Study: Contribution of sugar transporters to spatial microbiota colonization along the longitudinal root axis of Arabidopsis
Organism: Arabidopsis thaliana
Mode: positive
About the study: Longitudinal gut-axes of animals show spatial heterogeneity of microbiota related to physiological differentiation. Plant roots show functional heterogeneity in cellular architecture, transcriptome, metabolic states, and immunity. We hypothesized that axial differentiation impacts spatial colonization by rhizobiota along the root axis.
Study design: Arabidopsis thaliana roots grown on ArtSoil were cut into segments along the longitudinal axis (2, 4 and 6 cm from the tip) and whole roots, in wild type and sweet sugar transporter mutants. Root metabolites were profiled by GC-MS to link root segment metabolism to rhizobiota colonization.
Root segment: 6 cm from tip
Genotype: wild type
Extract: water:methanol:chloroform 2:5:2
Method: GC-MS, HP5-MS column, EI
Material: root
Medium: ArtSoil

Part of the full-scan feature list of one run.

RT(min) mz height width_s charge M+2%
14.58 345.132 4.1e3 3 1 -
14.58 291.135 4.0e3 1 - -
14.58 207.037 3.8e3 2 - -
14.58 287.109 3.6e3 1 1 -
14.58 271.114 3.1e3 1 - -
14.58 203.089 7.3e3 3 - -
14.58 116.030 6.0e3 2 - -
14.58 135.058 3.8e3 2 - -
14.61 318.144 1.2e4 2 - -
14.62 432.190 4.5e3 2 - -
14.62 265.106 3.5e3 2 1 -
14.62 127.052 4.3e3 1 - -
14.62 270.124 3.4e3 1 - -
14.62 366.173 3.0e3 3 - -
14.62 206.231 3.0e3 2 - -
14.62 131.037 2.7e4 2 1 -
14.62 191.087 2.7e4 2 1 -
14.62 201.103 2.3e4 2 1 -
14.62 216.086 1.6e4 2 - -
14.62 221.082 1.6e4 2 1 15
14.62 163.067 1.2e4 2 - -
14.62 143.050 1.1e4 2 - -
14.62 150.051 1.1e4 2 - -
14.62 300.140 9.0e3 2 1 52
14.62 114.036 8.8e3 2 - -
14.62 376.170 8.5e3 2 1 15
14.62 134.045 8.5e3 3 - -
14.62 172.093 6.5e3 2 - -
14.62 207.032 6.4e3 2 - -
14.62 464.206 6.0e3 2 1 -
14.62 234.104 5.8e3 2 - -
14.62 466.218 5.6e3 2 1 22
14.62 186.089 5.0e3 2 - -
14.62 142.065 4.9e3 2 - -
14.62 173.083 4.3e3 2 - -
14.62 256.114 4.2e3 2 - -
14.62 345.148 3.9e3 2 - -
14.62 247.110 3.9e3 3 - -
14.62 91.052 3.9e3 2 - -
14.62 270.122 3.8e3 2 - -
14.62 333.146 3.6e3 2 - -
14.62 82.028 3.6e3 2 - -
14.62 279.140 3.4e3 2 - -
14.62 448.211 3.1e3 2 - -
14.63 133.013 2.6e4 2 - -
14.63 277.142 2.3e4 2 - -
14.63 307.150 2.0e4 2 1 14
14.63 274.124 1.9e4 2 1 23
14.63 83.048 1.8e4 2 - -
14.63 364.173 1.6e4 2 - -
14.63 233.120 1.3e4 2 - -
14.63 100.058 1.2e4 1 - -
14.63 374.158 1.2e4 2 1 -
14.63 306.140 1.1e4 2 - -
14.63 232.111 1.1e4 2 - -
14.63 262.125 9.9e3 2 1 13
14.63 343.140 8.9e3 2 - -
14.63 244.114 8.8e3 2 - -
14.63 269.121 8.4e3 2 - -
14.63 365.176 7.9e3 2 - -
14.63 101.041 7.6e3 2 - -
14.63 72.039 6.7e3 2 - -
14.63 278.141 6.5e3 2 - -
14.63 210.091 6.4e3 2 - -
14.63 151.039 6.3e3 2 - -
14.63 344.145 6.2e3 2 - -
14.63 323.150 6.0e3 2 - -
14.63 246.105 5.9e3 1 - -
14.63 145.057 4.7e3 2 - -
14.63 128.053 4.7e3 2 - -
14.63 358.163 4.6e3 2 1 31
14.63 268.114 4.4e3 2 - -
14.63 245.110 4.3e3 2 - -
14.63 102.041 4.2e3 2 - -
14.63 247.113 4.1e3 2 - -
14.63 332.161 3.8e3 1 - -
14.63 135.040 3.8e3 2 - -
14.63 279.137 3.6e3 2 - -
14.63 169.067 3.4e3 2 - -
14.63 115.045 3.4e3 2 - -
14.63 113.039 3.2e3 2 - -
14.63 86.042 3.2e3 2 - -
14.63 554.254 3.1e3 2 1 36
14.63 177.080 3.1e3 2 - -
14.63 390.187 3.0e3 2 1 28
14.63 126.026 3.0e3 1 - -
14.67 244.084 4.8e3 2 - -
14.67 131.080 3.6e3 2 - -
14.67 174.109 5.9e3 2 1 9
14.68 156.116 5.8e3 2 - -
14.69 273.107 6.0e3 2 1 16
14.70 205.102 2.4e4 3 - -
14.70 303.113 1.4e4 2 1 -
14.70 406.166 3.6e3 2 1 20
14.70 133.047 6.5e3 3 - -
14.71 305.133 4.1e3 1 - -
14.71 110.019 2.3e4 1 1 -
14.71 218.104 1.7e4 1 - -
14.71 191.087 1.2e4 2 1 10
14.71 189.073 9.6e3 1 1 -
14.71 361.160 9.4e3 1 1 -
14.71 129.067 6.5e3 2 - -
14.71 450.200 6.4e3 2 1 25
14.71 134.041 5.9e3 7 - -
14.71 219.099 5.9e3 2 1 -
14.71 169.065 4.3e3 2 - -
14.71 467.202 4.1e3 1 1 20
14.71 333.163 3.8e3 1 - -
14.71 241.071 3.5e3 2 - -
14.71 232.090 2.9e3 2 - -
14.71 203.087 2.9e3 2 - -
14.72 143.050 4.1e3 2 - -
14.72 232.093 2.9e3 3 - -
14.73 127.023 4.2e3 17 - -
14.75 299.235 8.5e3 2 1 7
14.75 129.034 7.4e3 3 - -
14.77 324.151 5.1e3 2 1 -
14.77 293.124 4.5e3 1 - -
14.78 129.070 2.7e4 2 - -
14.78 103.055 1.7e4 2 1 -
14.78 229.104 1.3e4 2 1 14
14.78 89.040 1.1e4 2 1 -
14.78 189.074 1.0e4 2 - -
14.78 133.052 9.5e3 2 - -
14.78 277.142 5.3e3 2 1 -
14.78 233.120 5.2e3 2 - -
14.78 191.088 5.0e3 2 - -
14.78 291.122 4.9e3 2 - -
14.78 305.137 4.8e3 2 - -
14.78 307.149 3.9e3 2 - -
14.78 160.076 2.5e4 2 - -
14.78 117.035 1.8e4 4 1 8
14.78 204.095 1.2e4 2 - -
14.78 201.101 5.7e3 2 - -
14.78 161.080 5.6e3 2 - -
14.78 105.070 4.6e3 2 - -
14.78 100.064 3.7e3 2 - -
14.78 83.051 3.2e3 2 - -
14.80 202.102 3.9e3 2 - -
14.83 218.101 9.3e3 2 - -
14.88 355.062 3.3e3 2 1 28
14.88 244.083 1.7e4 2 1 9
14.88 281.045 3.3e3 2 1 23
14.89 308.152 1.4e4 2 - -
14.89 130.069 9.2e3 2 - -
14.89 207.029 5.8e3 2 1 -
14.89 169.065 4.5e3 2 1 -
14.89 256.118 3.0e3 1 - -
14.89 133.045 1.9e4 1 - -
14.89 89.040 1.9e4 2 1 -
14.89 129.033 1.6e4 2 - -
14.89 133.012 1.6e4 1 - -
14.89 231.114 1.3e4 1 - -
14.89 291.120 1.3e4 1 1 18
14.89 221.080 1.3e4 2 - -
14.89 322.150 1.3e4 1 1 6
14.89 255.118 1.2e4 2 - -
14.89 230.106 1.0e4 1 - -
14.89 306.139 1.0e4 1 - -
14.89 83.049 8.4e3 2 - -
14.89 259.111 8.3e3 1 1 14
14.89 183.080 8.1e3 2 - -
14.89 143.051 7.4e3 2 - -
14.89 346.166 7.4e3 1 - -
14.89 309.147 7.2e3 1 - -
14.89 192.088 6.8e3 1 - -
14.89 150.050 5.9e3 3 - -
14.89 203.087 5.4e3 2 - -
14.89 69.028 5.3e3 2 - -
14.89 175.056 4.7e3 2 - -
14.89 333.150 4.7e3 2 1 -
14.89 201.107 4.1e3 2 - -
14.89 220.102 4.0e3 2 - -
14.89 232.113 3.7e3 2 - -
14.89 163.059 3.7e3 2 - -
14.89 72.038 3.6e3 3 - -
14.89 151.039 3.6e3 3 1 -
14.89 155.083 3.5e3 2 - -
14.89 132.036 3.0e3 3 - -
14.89 193.086 2.9e3 2 - -
14.89 163.089 2.8e3 1 - -
14.89 422.201 6.2e3 2 - -
14.89 101.040 5.0e3 2 - -
14.89 347.162 3.9e3 2 - -
14.94 189.080 3.2e3 2 - -
14.95 374.127 1.6e4 2 - -
14.95 375.136 5.4e3 2 - -
14.97 334.130 7.0e3 1 - -
14.97 359.113 6.5e3 1 - -
14.97 449.162 3.4e3 2 - -
14.97 304.129 5.7e3 2 - -
14.97 303.123 3.2e3 2 - -
14.98 101.005 3.2e3 2 - -
14.98 216.092 2.9e3 2 - -
14.98 117.035 2.5e4 2 1 11
14.98 205.102 2.3e4 2 - -
14.98 189.076 2.3e4 1 - -
14.98 133.046 2.2e4 2 - -
14.98 219.107 2.1e4 1 - -
14.98 133.013 1.8e4 2 - -
14.98 169.066 1.8e4 1 - -
14.98 92.992 1.7e4 1 1 39
14.98 203.090 1.6e4 1 - -
14.98 305.138 1.5e4 2 - -
14.98 143.052 1.3e4 2 1 -
14.98 257.099 1.2e4 2 - -
14.98 157.066 1.1e4 1 1 55
14.98 206.098 9.6e3 2 - -
14.98 215.090 9.3e3 2 - -
14.98 167.011 7.5e3 1 - -
14.98 150.049 6.7e3 2 - -
14.98 360.155 6.7e3 1 - -
14.98 89.041 6.7e3 3 - -
14.98 190.079 6.3e3 1 - -
14.98 245.106 6.0e3 1 1 24
14.98 220.110 5.9e3 1 - -
14.98 134.043 5.7e3 25 - -
14.98 135.003 5.7e3 2 - -
14.98 81.033 5.7e3 1 - -
14.98 242.113 5.6e3 1 - -
14.98 307.138 5.5e3 2 - -
14.98 450.203 5.5e3 2 - -
14.98 231.099 4.9e3 2 - -
14.98 233.100 4.8e3 2 - -
14.98 151.037 4.4e3 1 - -
14.98 170.071 4.4e3 2 - -
14.98 258.104 4.0e3 2 - -
14.98 318.142 3.6e3 2 - -
14.98 177.071 3.6e3 2 - -
14.98 230.109 3.5e3 2 - -
14.98 109.028 3.5e3 2 - -
14.98 175.057 3.4e3 1 - -
14.98 127.051 3.3e3 2 - -
14.98 135.043 3.2e3 2 - -
14.98 171.076 3.1e3 2 - -
14.98 111.027 3.0e3 2 - -
14.98 319.151 2.7e4 2 1 16
14.98 129.036 2.7e4 2 - -
14.98 131.036 2.1e4 3 1 -
14.98 345.135 1.6e4 2 1 22
14.98 361.163 1.5e4 1 1 -
14.98 69.032 1.5e4 2 - -
14.98 271.116 1.2e4 1 1 -
14.98 306.143 1.0e4 1 - -
14.98 381.112 9.9e3 1 1 54
14.98 163.060 9.3e3 2 - -
14.98 130.068 9.2e3 2 - -
14.98 317.140 8.3e3 1 - -
14.98 113.041 7.6e3 2 1 -
14.98 331.153 6.9e3 1 - -
14.98 229.105 6.7e3 2 - -
14.98 155.054 6.2e3 2 - -
14.98 101.040 5.6e3 2 - -
14.98 72.039 5.1e3 2 - -
14.98 225.051 5.0e3 2 - -
14.98 471.159 4.8e3 1 1 57
14.98 183.047 4.6e3 2 - -
14.98 486.182 3.6e3 1 - -
14.98 379.157 3.5e3 2 1 -
15.00 145.084 3.6e3 2 - -
15.00 474.999 1.7e4 1 1 32
15.00 458.969 1.2e4 1 1 -
15.00 284.046 9.8e3 1 - -
15.00 327.965 9.2e3 1 - -
15.00 205.050 6.2e3 1 - -
15.00 325.984 5.9e3 2 - -
15.00 328.961 5.7e3 2 1 -
15.00 382.971 5.5e3 2 1 85
15.00 268.994 4.7e3 2 - -
15.00 299.061 4.5e3 1 - -
15.00 339.035 4.4e3 1 1 -
15.00 413.051 3.9e3 2 1 -
15.00 489.061 3.7e3 2 1 -
15.00 488.071 3.5e3 2 - -
15.00 225.045 3.4e3 1 1 -
15.00 285.043 3.1e3 2 - -
15.01 267.000 2.3e4 2 - -
15.01 324.985 1.9e4 1 1 -
15.01 400.986 1.9e4 1 1 25
15.01 295.099 1.6e4 1 1 20
15.01 399.002 1.6e4 2 1 -
15.01 265.021 1.1e4 1 1 -
15.01 532.985 9.9e3 2 1 43
15.01 248.987 6.6e3 2 1 43
15.01 267.999 6.0e3 2 - -
15.01 487.071 5.3e3 1 - -
15.01 516.955 5.3e3 2 1 62
15.01 279.068 5.1e3 2 1 -
15.01 369.118 4.8e3 2 - -
15.05 217.100 1.1e4 1 - -
15.05 117.036 4.9e3 3 - -
15.15 227.096 9.8e3 2 - -
15.15 353.112 5.2e3 2 1 -
15.16 375.160 3.2e3 2 1 13
15.16 117.036 3.5e3 3 - -
15.16 218.105 3.4e3 7 - -
15.16 189.083 3.1e3 2 - -
15.19 333.134 6.2e3 2 1 18
15.19 292.129 6.0e3 2 - -
15.19 319.151 4.6e3 3 1 18
15.22 189.074 1.3e4 2 1 -
15.22 129.070 6.5e3 2 - -
15.22 117.035 6.0e3 3 - -
15.22 73.123 4.9e3 2 - -
15.22 133.046 4.8e3 1 - -
15.22 305.137 4.6e3 3 1 22
15.22 133.014 4.5e3 1 - -
15.22 435.180 3.5e3 2 1 29
15.22 231.088 2.9e3 2 - -
15.22 143.051 3.2e3 3 - -
15.23 200.107 3.6e3 2 - -
15.26 157.102 4.7e3 2 - -
15.26 201.081 4.7e3 2 - -
15.26 291.128 8.4e3 2 - -
15.26 117.070 4.6e3 2 - -
15.28 127.024 4.1e3 53 - -
15.29 361.163 3.5e3 3 1 -
15.31 293.190 2.5e4 2 1 6
15.31 237.128 5.1e3 2 - -
15.31 147.172 3.8e3 9 - -
15.31 129.066 3.2e3 3 - -
15.31 333.182 2.9e3 2 - -
15.32 105.032 4.2e3 2 - -
15.33 81.069 3.1e3 3 - -
15.33 117.036 1.7e4 2 1 8
15.33 129.036 1.0e4 2 - -
15.33 311.237 5.4e3 2 1 9
15.33 95.084 2.8e3 2 - -
15.33 84.055 3.4e3 2 - -
15.33 67.054 3.4e3 2 - -
15.35 447.145 3.5e3 2 1 -
15.36 110.021 4.5e3 2 1 -
15.36 327.110 6.2e3 2 1 -
15.36 292.129 4.0e3 2 - -
15.36 384.131 3.8e3 2 1 9
15.36 286.085 3.0e3 2 - -
15.38 174.111 6.2e3 2 1 11
15.39 204.098 2.7e4 2 - -
15.40 161.097 4.5e3 2 1 -
15.41 130.064 5.1e3 6 - -
15.42 150.055 3.2e3 2 - -
15.42 229.105 9.4e3 2 - -
15.42 133.046 8.7e3 2 - -
15.42 133.013 7.8e3 2 - -
15.42 423.183 4.1e3 2 1 19
15.42 278.144 4.1e3 2 - -
15.42 220.096 3.6e3 2 - -
15.42 379.157 3.6e3 2 - -
15.43 189.075 2.4e4 2 1 -
15.43 433.167 2.3e4 2 1 -
15.43 157.067 2.3e4 2 1 8
15.43 129.070 2.0e4 2 - -
15.43 359.149 1.8e4 2 1 22
15.43 277.144 1.6e4 2 - -
15.43 103.056 1.6e4 2 1 -
15.43 117.036 1.5e4 2 1 10
15.43 435.179 1.3e4 2 1 20
15.43 331.154 1.3e4 2 1 -
15.43 191.089 1.1e4 2 1 -
15.43 143.051 1.1e4 2 - -
15.43 133.034 8.5e3 3 - -
15.43 345.133 7.1e3 2 1 22
15.43 291.123 6.7e3 2 - -
15.43 245.101 5.2e3 2 1 -
15.43 89.041 5.0e3 2 1 -
15.43 523.216 4.5e3 2 1 30
15.43 405.172 4.2e3 2 - -
15.43 406.178 4.1e3 2 - -
15.43 169.067 3.3e3 2 1 -
15.43 150.051 3.3e3 1 - -
15.43 407.170 2.9e3 2 1 18
15.43 279.138 2.8e3 2 - -
15.43 102.048 3.2e3 2 - -
15.45 297.130 1.1e4 3 1 13
15.46 369.117 5.6e3 2 1 -
15.46 369.120 5.5e3 2 - -
15.46 296.101 3.9e3 1 - -
15.46 355.068 3.7e3 2 1 24
15.47 221.083 2.4e4 2 1 15
15.47 295.101 1.1e4 2 - -
15.47 207.031 1.0e4 2 - -
15.47 281.049 8.9e3 2 1 22
15.47 140.031 3.7e3 3 - -
15.47 246.112 4.9e3 2 - -
15.47 322.126 3.2e3 2 1 -
15.48 290.100 3.5e3 2 - -
15.50 134.048 3.9e3 2 - -
15.50 112.087 3.4e3 2 - -
15.51 132.059 2.6e4 2 - -
15.51 201.129 2.0e4 2 1 -
15.51 95.085 1.3e4 2 1 -
15.51 81.069 1.3e4 2 - -
15.51 98.072 1.2e4 1 - -
15.51 116.029 1.0e4 2 - -
15.51 257.191 7.8e3 2 1 -
15.51 111.080 6.9e3 2 - -
15.51 97.100 6.2e3 2 - -
15.51 227.144 5.5e3 2 - -
15.51 109.100 5.3e3 2 1 -
15.51 215.144 4.8e3 2 - -
